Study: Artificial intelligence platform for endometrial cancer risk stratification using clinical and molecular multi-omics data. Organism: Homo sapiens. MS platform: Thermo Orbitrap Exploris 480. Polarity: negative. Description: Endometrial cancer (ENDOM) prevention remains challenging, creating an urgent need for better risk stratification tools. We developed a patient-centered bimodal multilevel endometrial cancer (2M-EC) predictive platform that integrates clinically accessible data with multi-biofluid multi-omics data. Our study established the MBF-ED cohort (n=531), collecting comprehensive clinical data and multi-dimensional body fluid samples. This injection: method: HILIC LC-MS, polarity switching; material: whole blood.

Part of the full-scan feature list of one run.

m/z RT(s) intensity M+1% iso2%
571.437 142 1.9e6 47 -
551.468 142 1.7e6 - -
605.441 142 1.3e6 52 -
513.416 142 1.3e6 - -
469.226 142 1.0e6 33 -
407.317 142 9.8e5 36 -
441.301 142 7.7e5 - -
251.079 142 6.3e5 - -
461.363 142 4.9e5 - -
125.036 142 4.8e5 - -
436.137 142 4.7e5 - -
108.902 143 3.7e6 - -
110.899 143 2.7e6 - -
427.322 143 4.7e5 - -
96.922 144 1.9e6 - -
401.342 144 1.4e6 - -
366.273 144 1.9e6 - -
116.004 144 6.6e5 - -
153.869 145 1.1e6 - -
477.358 145 7.8e5 - -
514.419 145 4.8e5 - -
550.456 146 9.7e5 - -
321.280 146 5.0e5 - -
281.089 146 1.2e6 - -
402.346 148 5.1e5 - -
238.049 148 1.3e6 - -
465.286 148 7.0e5 - -
365.270 150 7.3e6 - -
168.034 150 4.5e6 - -
317.066 150 2.3e6 15 34
888.530 150 9.7e5 - -
96.960 150 5.9e5 - -
802.577 151 6.9e5 55 -
890.539 151 6.3e5 - -
154.000 152 5.5e5 - -
140.976 152 1.2e6 - -
142.973 152 1.2e6 - -
193.979 152 6.4e5 - -
429.259 152 5.8e5 - -
889.534 152 5.6e5 - -
89.970 152 5.2e5 - -
197.973 152 4.4e5 - -
850.550 153 5.7e5 - -
892.559 153 4.9e5 - -
814.541 154 9.2e5 - -
124.991 154 2.7e6 - -
195.976 154 7.2e5 - -
902.516 154 5.2e5 - -
540.435 155 4.6e6 - -
750.543 155 4.2e6 - -
867.550 155 3.8e6 - -
776.561 155 2.3e6 55 -
818.574 155 2.1e6 - -
774.543 155 2.0e6 44 -
852.568 155 1.9e6 56 -
441.359 155 1.7e6 - -
824.534 155 1.5e6 51 -
772.528 155 1.3e6 43 -
872.574 155 1.2e6 - -
854.579 155 1.1e6 50 47
552.398 155 7.5e5 - -
427.358 155 7.2e5 - -
828.568 155 5.8e6 47 -
826.553 155 2.8e6 51 -
864.530 155 2.5e6 55 -
393.302 155 2.1e6 - -
819.575 155 1.8e6 - -
389.091 155 8.8e5 - -
513.358 155 6.3e5 - -
428.265 155 6.2e5 - -
445.299 155 4.9e5 - -
603.427 155 4.8e5 - -
800.535 156 4.1e6 54 44
93.841 156 7.9e5 - -
901.496 156 5.9e5 - -
748.528 157 2.8e6 52 -
898.490 157 1.0e6 57 -
916.465 157 5.9e5 - -
588.435 157 4.9e5 - -
454.326 157 4.5e5 - -
875.491 157 4.4e5 - -
866.546 157 6.5e6 - -
751.547 157 1.9e6 - -
347.296 157 1.1e6 - -
436.352 157 5.0e5 - -
593.510 157 4.8e5 - -
793.556 158 6.5e6 - -
778.575 158 4.4e6 47 16
451.343 158 2.1e6 - -
607.458 158 2.0e6 - -
746.513 158 1.8e6 - -
427.262 158 1.8e6 - -
155.866 158 8.5e5 - -
93.841 158 8.4e5 - -
93.617 158 7.9e5 - -
243.028 158 7.0e5 - -
892.462 158 6.1e5 - -
250.094 158 5.9e5 - -
111.031 158 5.5e5 - -
914.464 158 5.2e5 - -
329.114 158 5.0e5 - -
88.286 158 5.0e5 - -
324.181 158 4.7e5 - -
598.506 158 4.6e5 - -
90.838 159 1.4e6 - -
379.285 159 1.3e6 - -
364.257 159 6.8e5 - -
780.551 159 6.8e5 58 -
304.236 159 5.9e5 - -
93.727 159 5.2e5 - -
378.273 159 5.1e5 - -
838.514 159 2.2e6 55 -
425.327 159 1.6e6 - -
900.492 159 8.7e5 - -
185.022 159 6.1e5 - -
481.389 159 5.4e5 - -
410.299 159 4.5e5 - -
567.463 160 5.1e6 46 -
479.338 160 4.2e6 32 -
433.332 160 4.0e6 34 -
389.270 160 3.8e6 - -
93.393 160 3.1e6 - -
494.393 160 2.9e6 - -
796.581 160 2.8e6 39 -
563.432 160 2.5e6 - -
87.839 160 1.9e6 - -
399.327 160 1.9e6 38 -
111.020 160 1.8e6 - -
228.160 160 1.7e6 - -
788.525 160 1.7e6 68 -
459.312 160 1.6e6 - -
610.477 160 1.2e6 - -
327.233 160 1.0e6 - -
608.461 160 1.0e6 - -
389.342 160 9.8e5 - -
747.516 160 9.7e5 - -
87.950 160 9.6e5 - -
421.296 160 7.6e5 - -
724.527 160 5.8e5 - -
391.321 160 5.4e5 - -
523.364 160 4.9e5 - -
93.729 160 4.7e5 - -
466.362 161 6.1e6 - -
439.343 161 5.9e6 31 -
511.400 161 4.5e6 - -
90.727 161 4.0e6 - -
802.551 161 3.8e6 62 42
752.559 161 3.2e6 44 28
85.172 161 2.9e6 - -
523.437 161 2.7e6 - -
487.344 161 2.2e6 33 -
90.838 161 1.9e6 - -
848.571 161 1.8e6 38 -
93.505 161 1.5e6 - -
337.238 161 1.5e6 - -
722.513 161 1.4e6 53 -
315.254 161 1.3e6 - -
480.310 161 1.2e6 49 -
874.490 161 1.1e6 - -
423.311 161 9.7e5 - -
93.615 161 7.1e5 - -
826.511 161 6.0e5 - -
327.254 161 6.0e5 - -
91.060 161 5.4e5 - -
406.304 161 4.6e5 - -
814.514 161 8.1e6 52 -
764.524 161 7.3e6 - -
303.233 161 2.1e6 - -
516.377 161 1.3e6 - -
85.283 161 1.3e6 - -
421.369 161 1.0e6 - -
305.248 161 6.2e5 - -
475.343 161 6.0e5 - -
495.370 161 5.3e5 - -
752.522 161 4.7e5 - -
457.353 162 1.7e6 - -
435.348 162 1.5e6 - -
331.130 162 1.4e6 - -
229.031 162 1.1e6 - -
185.004 162 1.1e6 - -
367.286 162 9.5e5 - -
88.171 162 9.3e5 - -
564.435 162 9.1e5 - -
394.304 162 7.4e5 - -
408.283 162 6.9e5 - -
134.047 162 6.4e5 - -
228.021 162 5.2e5 - -
183.007 163 2.6e6 - -
726.544 163 1.7e6 40 -
409.296 163 1.6e6 - -
152.035 163 1.5e6 - -
90.949 163 9.6e5 - -
812.500 163 9.3e5 - -
524.440 163 8.8e5 - -
876.492 163 8.2e5 - -
890.464 163 6.9e5 - -
193.073 163 6.2e5 - -
778.537 163 5.0e5 - -
502.398 163 4.7e5 - -
354.273 163 4.7e5 - -
